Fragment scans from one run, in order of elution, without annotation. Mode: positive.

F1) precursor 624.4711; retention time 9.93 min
330.215 (26), 331.220 (5), 332.231 (5), 477.990 (5), 540.006 (11), 558.017 (4), 622.029 (100), 624.470 (7)

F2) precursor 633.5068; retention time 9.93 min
335.218 (5), 337.234 (54), 338.238 (11), 353.267 (3), 578.512 (9), 631.493 (20), 633.508 (100)

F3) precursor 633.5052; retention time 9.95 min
335.217 (5), 337.234 (37), 338.237 (6), 339.244 (2), 349.240 (2), 353.263 (4), 357.278 (6), 358.279 (3), 391.257 (6), 578.512 (33), 579.516 (7), 630.489 (3), 631.490 (19), 633.501 (100)

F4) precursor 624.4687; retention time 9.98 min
287.160 (5), 330.215 (43), 331.219 (9), 332.228 (4), 477.990 (5), 540.005 (12), 622.029 (100), 624.468 (11)

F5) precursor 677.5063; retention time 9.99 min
128.030 (2), 348.250 (1), 417.272 (1), 435.282 (10), 436.284 (2), 538.523 (1), 544.472 (1), 572.463 (1), 590.476 (9), 591.480 (3), 615.506 (1), 659.496 (3), 660.497 (1), 677.508 (100)

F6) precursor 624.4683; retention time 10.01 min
273.144 (4), 287.160 (5), 330.215 (36), 331.218 (8), 332.229 (4), 540.005 (11), 622.029 (100), 624.469 (9)

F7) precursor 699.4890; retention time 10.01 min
201.162 (12), 215.177 (7), 287.193 (8), 321.257 (9), 339.268 (22), 340.270 (7), 414.298 (64), 415.301 (22), 427.254 (21), 457.266 (10), 554.454 (6), 669.481 (68), 670.481 (26), 699.492 (100)

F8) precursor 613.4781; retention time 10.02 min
292.299 (7), 317.203 (6), 318.218 (5), 319.225 (6), 321.238 (5), 333.238 (6), 335.252 (6), 441.326 (4), 442.333 (3), 443.344 (12), 444.352 (5), 610.486 (4), 611.465 (42), 613.482 (100)

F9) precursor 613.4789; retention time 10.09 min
275.166 (4), 317.206 (8), 318.211 (6), 319.224 (3), 321.242 (4), 331.221 (6), 333.238 (7), 610.471 (4), 611.467 (72), 613.480 (100)

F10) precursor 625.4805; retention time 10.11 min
189.123 (5), 219.133 (5), 233.149 (8), 261.144 (5), 330.215 (21), 331.220 (6), 332.231 (26), 333.235 (7), 477.988 (4), 540.007 (11), 622.030 (73), 623.032 (24), 623.464 (39), 625.480 (100)

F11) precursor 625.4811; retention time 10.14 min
219.133 (5), 233.149 (7), 261.144 (6), 275.160 (5), 330.214 (6), 332.231 (26), 333.234 (8), 477.990 (4), 540.007 (12), 558.018 (5), 622.029 (68), 623.032 (19), 623.464 (31), 625.481 (100)

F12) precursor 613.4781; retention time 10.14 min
317.209 (11), 318.210 (6), 319.222 (5), 321.237 (5), 331.225 (9), 333.235 (20), 334.242 (4), 335.254 (9), 336.256 (3), 610.447 (5), 611.464 (66), 613.481 (100)

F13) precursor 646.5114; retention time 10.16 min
349.234 (8), 351.251 (11), 405.272 (5), 578.512 (16), 579.512 (7), 643.490 (94), 644.493 (48), 646.509 (100)

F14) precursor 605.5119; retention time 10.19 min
321.238 (39), 322.242 (8), 323.254 (32), 324.257 (7), 603.495 (60), 605.512 (100)

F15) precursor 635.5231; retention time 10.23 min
80.945 (4), 339.248 (41), 340.256 (9), 344.231 (4), 357.273 (19), 358.281 (4), 576.491 (14), 577.422 (7), 577.505 (5), 578.508 (10), 632.488 (14), 633.162 (7), 633.503 (18), 635.521 (100)

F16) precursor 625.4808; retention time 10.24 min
175.107 (2), 180.111 (2), 209.113 (2), 247.128 (4), 261.144 (13), 275.161 (3), 330.215 (2), 332.230 (15), 333.236 (5), 540.006 (4), 622.030 (27), 623.031 (7), 623.464 (17), 625.481 (100)

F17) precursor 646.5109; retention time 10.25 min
349.234 (13), 350.238 (2), 351.249 (6), 592.529 (6), 643.493 (19), 644.495 (11), 646.510 (100)

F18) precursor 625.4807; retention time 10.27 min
247.128 (4), 248.135 (2), 261.144 (13), 262.148 (2), 275.160 (2), 330.216 (3), 331.220 (2), 332.230 (12), 333.235 (3), 540.008 (4), 622.029 (26), 623.032 (8), 623.464 (23), 625.480 (100)

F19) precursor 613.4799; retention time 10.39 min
163.146 (3), 317.210 (10), 318.213 (4), 319.225 (4), 324.200 (9), 329.244 (6), 331.223 (19), 332.226 (3), 333.240 (23), 334.243 (7), 357.279 (18), 358.280 (7), 611.463 (43), 613.479 (100)

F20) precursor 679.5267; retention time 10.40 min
321.239 (52), 322.241 (10), 357.280 (2), 679.527 (100)

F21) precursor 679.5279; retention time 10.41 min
307.262 (2), 321.238 (54), 322.242 (10), 357.278 (7), 677.516 (3), 679.527 (100)

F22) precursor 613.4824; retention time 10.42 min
317.207 (8), 318.211 (2), 333.238 (44), 334.242 (10), 335.251 (2), 357.276 (2), 611.464 (4), 613.481 (100)

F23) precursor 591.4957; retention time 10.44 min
293.207 (10), 295.223 (22), 296.228 (4), 321.239 (36), 322.242 (7), 323.254 (16), 324.259 (4), 589.480 (69), 591.496 (100)

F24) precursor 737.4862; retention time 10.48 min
80.945 (13), 397.269 (9), 419.252 (63), 420.259 (15), 674.478 (8), 677.512 (14), 678.513 (9), 679.527 (23), 680.539 (9), 699.494 (100), 700.495 (46), 701.505 (55), 702.516 (13), 735.554 (6)

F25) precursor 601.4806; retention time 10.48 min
133.102 (2), 147.113 (2), 209.112 (5), 245.224 (3), 325.211 (3), 327.221 (2), 501.385 (5), 502.397 (2), 599.463 (9), 601.481 (100)

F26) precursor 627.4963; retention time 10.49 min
625.481 (74), 627.496 (100)

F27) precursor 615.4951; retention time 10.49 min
317.212 (2), 319.224 (9), 320.227 (2), 321.239 (31), 322.240 (5), 323.254 (14), 324.260 (2), 331.227 (2), 333.238 (7), 334.241 (3), 612.472 (2), 613.481 (21), 615.496 (100)

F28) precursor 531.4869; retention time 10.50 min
529.546 (5), 531.485 (100)

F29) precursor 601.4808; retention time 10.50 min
95.083 (3), 123.114 (3), 163.148 (2), 199.145 (3), 209.116 (4), 307.220 (3), 323.202 (3), 325.210 (7), 501.396 (3), 502.396 (3), 598.515 (4), 599.464 (15), 601.480 (100)

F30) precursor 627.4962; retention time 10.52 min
625.480 (100), 627.496 (99)

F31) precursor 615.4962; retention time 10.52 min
319.223 (53), 320.227 (11), 321.238 (14), 322.242 (3), 323.255 (2), 333.239 (2), 613.482 (7), 615.496 (100)

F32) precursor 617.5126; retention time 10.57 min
317.245 (3), 319.223 (5), 321.239 (36), 322.241 (7), 323.254 (17), 324.256 (4), 540.008 (4), 560.502 (3), 615.496 (53), 617.512 (100)

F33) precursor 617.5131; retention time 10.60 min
319.223 (8), 321.239 (42), 322.242 (8), 323.254 (6), 333.238 (2), 540.009 (4), 560.502 (5), 615.496 (36), 617.512 (100)

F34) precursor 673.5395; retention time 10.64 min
349.236 (1), 379.279 (1), 606.544 (4), 607.547 (2), 617.447 (1), 617.503 (2), 638.489 (2), 670.412 (1), 670.501 (3), 671.521 (25), 671.692 (1), 673.539 (100)

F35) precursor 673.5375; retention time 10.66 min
373.232 (3), 374.233 (2), 377.266 (1), 605.512 (2), 606.543 (7), 607.544 (2), 617.455 (2), 619.470 (1), 637.481 (2), 670.421 (3), 670.513 (4), 671.392 (2), 671.524 (21), 673.538 (100)

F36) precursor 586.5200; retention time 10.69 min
121.096 (3), 265.249 (4), 280.297 (11), 298.308 (15), 299.136 (16), 299.315 (4), 316.322 (4), 333.241 (10), 548.539 (12), 566.549 (15), 567.552 (8), 570.485 (6), 584.568 (5), 586.517 (100)

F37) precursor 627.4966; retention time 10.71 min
209.113 (3), 261.146 (1), 333.239 (10), 334.240 (1), 527.404 (1), 625.392 (2), 625.480 (26), 627.496 (100)

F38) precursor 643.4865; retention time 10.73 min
122.023 (9), 159.113 (10), 351.250 (71), 361.235 (16), 587.519 (9), 640.455 (11), 641.511 (38), 643.493 (100)

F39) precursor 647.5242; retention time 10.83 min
276.097 (2), 351.246 (4), 370.183 (5), 599.508 (2), 644.497 (7), 645.506 (21), 647.523 (100)

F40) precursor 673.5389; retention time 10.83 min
419.254 (10), 420.259 (4), 541.417 (2), 670.417 (2), 671.515 (10), 673.540 (100)

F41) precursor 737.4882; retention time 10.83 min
80.946 (28), 82.943 (9), 419.250 (9), 420.257 (10), 675.494 (19), 676.492 (9), 679.525 (28), 680.524 (7), 701.512 (100), 702.516 (53), 703.519 (15), 735.481 (11), 735.575 (8), 737.489 (16)

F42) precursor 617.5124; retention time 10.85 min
321.239 (57), 322.243 (12), 323.250 (4), 333.238 (6), 540.007 (3), 615.497 (16), 617.512 (100)

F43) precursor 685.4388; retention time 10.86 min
282.284 (1), 357.277 (1), 682.543 (1), 683.520 (2), 685.438 (100)

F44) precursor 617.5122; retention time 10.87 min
321.239 (62), 322.242 (12), 323.252 (5), 617.512 (100)

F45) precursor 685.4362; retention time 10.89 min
617.508 (1), 619.524 (1), 683.533 (1), 685.437 (100)

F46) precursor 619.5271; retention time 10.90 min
321.239 (31), 322.243 (6), 323.254 (29), 324.258 (6), 617.512 (44), 619.527 (100)

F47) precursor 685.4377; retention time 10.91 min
323.254 (4), 619.527 (23), 620.531 (8), 621.536 (2), 683.524 (1), 685.437 (100)

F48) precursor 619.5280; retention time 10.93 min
321.239 (3), 323.254 (33), 324.258 (7), 617.511 (5), 619.528 (100)

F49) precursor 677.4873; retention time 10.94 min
325.208 (10), 327.226 (5), 397.285 (5), 441.371 (4), 607.470 (13), 608.473 (7), 617.447 (9), 618.450 (4), 619.477 (5), 619.531 (30), 620.523 (13), 621.505 (4), 674.540 (29), 675.553 (100)

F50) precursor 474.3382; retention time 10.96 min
208.041 (18), 209.049 (2), 471.327 (6), 471.374 (2), 472.333 (2), 474.341 (100)

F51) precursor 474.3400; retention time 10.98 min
208.040 (16), 209.048 (9), 471.330 (9), 472.334 (4), 474.341 (100)

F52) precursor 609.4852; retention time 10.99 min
259.159 (2), 262.253 (5), 316.237 (25), 317.240 (7), 325.212 (7), 327.227 (4), 328.261 (3), 348.228 (4), 606.446 (2), 607.465 (4), 609.484 (100)

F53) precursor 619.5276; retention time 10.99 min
321.242 (18), 323.254 (24), 331.951 (7), 351.963 (9), 393.967 (11), 455.988 (13), 475.991 (5), 477.985 (22), 540.005 (54), 541.007 (5), 558.020 (18), 617.453 (42), 617.510 (56), 619.530 (100)

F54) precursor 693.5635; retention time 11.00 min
90.975 (5), 323.274 (5), 331.221 (5), 353.266 (5), 416.313 (13), 625.524 (12), 626.521 (5), 627.498 (27), 628.495 (16), 629.507 (7), 691.462 (4), 691.520 (5), 693.565 (100)

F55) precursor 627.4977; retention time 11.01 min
331.103 (2), 331.226 (5), 333.240 (6), 355.074 (2), 370.184 (4), 624.032 (5), 624.469 (2), 625.314 (3), 625.389 (5), 625.480 (8), 627.497 (100)

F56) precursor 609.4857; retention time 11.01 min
259.163 (7), 316.237 (37), 317.236 (14), 318.245 (3), 325.203 (3), 326.212 (3), 327.226 (6), 348.227 (5), 607.472 (8), 609.487 (100)

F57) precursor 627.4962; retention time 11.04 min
97.099 (2), 287.192 (7), 288.195 (7), 331.097 (2), 331.226 (5), 333.234 (3), 556.435 (3), 569.451 (7), 624.033 (5), 625.398 (10), 625.495 (9), 627.496 (100)

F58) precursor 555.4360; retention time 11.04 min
287.194 (100), 288.197 (11), 313.210 (9), 555.434 (15)

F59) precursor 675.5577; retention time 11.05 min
316.234 (7), 379.283 (5), 555.432 (5), 556.440 (4), 606.522 (6), 609.485 (29), 610.484 (17), 617.464 (5), 673.533 (25), 675.554 (100)

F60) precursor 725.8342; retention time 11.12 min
165.085 (5), 316.234 (6), 609.490 (11), 610.475 (6), 685.439 (23), 686.438 (12), 687.472 (6), 722.587 (5), 723.475 (5), 723.573 (10), 725.832 (100)

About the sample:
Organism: Homo sapiens
Acquired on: maXis
Preparation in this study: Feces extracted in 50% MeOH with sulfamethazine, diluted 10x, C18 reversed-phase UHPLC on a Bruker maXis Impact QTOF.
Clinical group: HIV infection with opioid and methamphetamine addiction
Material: feces
Extract: 50% methanol
Method: C18 RP-UHPLC, Bruker maXis Impact
Treatment: no buffer
Dataset: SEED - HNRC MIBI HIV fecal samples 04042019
